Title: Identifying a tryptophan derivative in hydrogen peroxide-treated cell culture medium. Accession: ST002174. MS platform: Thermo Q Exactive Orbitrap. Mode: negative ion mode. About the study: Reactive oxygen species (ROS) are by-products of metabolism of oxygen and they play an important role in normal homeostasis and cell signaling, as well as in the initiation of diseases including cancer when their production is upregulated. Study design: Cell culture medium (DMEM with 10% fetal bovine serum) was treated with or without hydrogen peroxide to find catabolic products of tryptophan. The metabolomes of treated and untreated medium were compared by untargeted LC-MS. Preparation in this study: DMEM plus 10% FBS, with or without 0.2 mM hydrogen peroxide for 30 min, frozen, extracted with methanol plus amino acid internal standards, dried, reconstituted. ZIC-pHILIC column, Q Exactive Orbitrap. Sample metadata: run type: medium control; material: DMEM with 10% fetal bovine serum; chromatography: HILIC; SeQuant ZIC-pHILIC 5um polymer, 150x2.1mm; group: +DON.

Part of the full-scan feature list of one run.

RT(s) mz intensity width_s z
142 122.024 2.5e4 7 -
142 232.924 2.1e4 5 -
146 170.996 4.2e4 10 -
146 135.970 2.2e4 8 -
147 819.521 9.7e4 15 -
147 773.537 9.4e4 11 -
147 132.867 4.6e4 12 -
147 233.154 3.3e4 36 -
147 185.118 2.4e4 8 -
147 113.060 2.4e4 10 -
148 94.996 3.1e4 145 -
151 788.547 1.8e5 21 1
151 865.505 6.2e4 11 -
151 820.525 4.5e4 10 -
151 332.676 3.9e4 8 -
151 239.068 3.7e4 42 -
151 185.154 3.2e4 22 -
153 465.305 8.4e4 11 -
154 485.069 4.9e4 8 -
154 868.573 4.9e4 13 -
156 313.079 1.6e5 14 -
156 353.212 1.5e5 16 -
156 748.531 1.2e5 21 -
156 501.315 8.4e4 12 -
156 223.028 7.9e4 27 -
156 818.558 6.2e4 9 -
156 489.278 4.8e4 8 -
158 547.284 2.3e5 14 1
158 820.574 1.8e5 22 1
158 367.231 1.7e5 16 -
158 332.174 1.4e5 17 -
158 722.515 1.3e5 20 -
158 259.111 1.0e5 11 -
158 381.247 9.6e4 11 -
158 339.327 8.6e4 9 -
158 393.769 8.3e4 20 -
158 421.227 6.8e4 11 -
158 870.588 6.2e4 22 -
158 365.342 5.5e4 12 -
158 503.271 5.1e4 7 -
